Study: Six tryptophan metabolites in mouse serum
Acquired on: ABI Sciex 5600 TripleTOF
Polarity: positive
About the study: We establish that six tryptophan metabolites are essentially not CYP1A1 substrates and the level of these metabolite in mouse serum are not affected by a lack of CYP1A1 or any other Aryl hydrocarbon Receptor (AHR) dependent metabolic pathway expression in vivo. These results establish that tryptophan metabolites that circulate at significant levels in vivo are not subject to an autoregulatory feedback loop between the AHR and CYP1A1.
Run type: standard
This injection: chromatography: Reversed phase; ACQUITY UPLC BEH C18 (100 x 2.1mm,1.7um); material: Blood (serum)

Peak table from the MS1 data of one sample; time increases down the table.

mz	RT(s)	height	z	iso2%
355.071	93	6.8e1	-	-
123.054	93	6.0e1	-	-
176.984	96	2.6e2	-	-
304.896	96	1.6e2	-	-
519.135	96	1.5e2	-	-
275.888	96	1.4e2	-	-
62.866	96	1.1e2	-	-
310.112	96	1.1e2	-	-
353.834	96	1.0e2	-	-
257.248	96	7.8e1	-	-
97.968	99	6.8e2	-	-
392.288	99	1.7e2	-	-
303.881	99	1.5e2	-	-
167.916	99	1.4e2	-	-
100.932	99	1.0e2	-	-
223.912	99	6.6e1	-	-
137.963	99	6.4e1	-	-
263.863	99	6.2e1	-	-
141.935	99	4.5e1	-	-
241.251	99	3.2e1	-	-
143.958	101	2.8e2	-	-
296.860	101	1.1e2	-	-
195.101	101	9.0e1	-	-
141.066	101	8.8e1	-	-
286.921	101	7.3e1	-	-
145.049	101	6.9e1	-	-
110.060	101	5.5e1	-	-
193.931	101	5.3e1	-	-
152.961	101	4.4e1	-	-
284.834	101	4.0e1	-	-
131.117	101	3.8e1	-	-
273.166	101	3.2e1	-	-
129.052	104	9.3e2	-	-
194.117	104	3.2e2	-	-
355.106	104	5.1e1	-	-
193.120	104	3.3e1	-	-
122.963	106	2.3e2	-	-
133.927	106	1.4e2	-	-
100.956	106	7.4e1	-	-
348.889	106	7.0e1	-	-
